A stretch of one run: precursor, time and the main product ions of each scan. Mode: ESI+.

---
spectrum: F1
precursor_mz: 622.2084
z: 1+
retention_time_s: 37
mz_array: [86.0972, 104.1075, 221.0187, 280.0923]
intensity_array: [4, 32, 58, 100]

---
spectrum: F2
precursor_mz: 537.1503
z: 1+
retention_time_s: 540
mz_array: [91.0580, 223.0641, 225.0432, 227.0224, 268.9793, 281.0512, 285.0098, 299.0615, 355.0701, 371.1013]
intensity_array: [65, 43, 41, 11, 17, 10, 100, 37, 99, 13]

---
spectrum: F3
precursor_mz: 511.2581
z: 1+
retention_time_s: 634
mz_array: [75.0268, 77.0424, 87.0631, 91.0580, 93.0370, 105.0735, 119.0890, 133.1042, 147.1200, 175.1520]
intensity_array: [36, 35, 22, 76, 25, 100, 46, 41, 60, 18]

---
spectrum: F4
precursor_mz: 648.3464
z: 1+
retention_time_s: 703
mz_array: [214.9855, 229.0014, 239.0585, 255.0536, 257.0331, 283.0307, 307.1577, 325.0764, 367.1248, 411.1866]
intensity_array: [10, 37, 11, 13, 15, 10, 100, 14, 11, 15]

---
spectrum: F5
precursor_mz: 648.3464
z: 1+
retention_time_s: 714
mz_array: [214.9859, 229.0017, 239.0586, 255.0544, 257.0330, 283.0310, 307.1577, 325.0776, 367.1234, 411.1865]
intensity_array: [11, 38, 11, 12, 17, 8, 100, 10, 11, 14]

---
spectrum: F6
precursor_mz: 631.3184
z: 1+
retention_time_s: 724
mz_array: [214.9861, 229.0018, 239.0583, 254.9641, 255.0527, 257.0333, 283.0309, 307.1576, 325.0775, 367.1252]
intensity_array: [24, 56, 17, 13, 19, 24, 16, 100, 20, 16]

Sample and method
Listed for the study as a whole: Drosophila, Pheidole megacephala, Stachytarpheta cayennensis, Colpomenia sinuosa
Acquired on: Q Exactive
Method: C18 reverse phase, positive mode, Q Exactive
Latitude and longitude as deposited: 21.62 N, 158.02 W
Material: insect
Extract: methanol-water (4:1)
Title: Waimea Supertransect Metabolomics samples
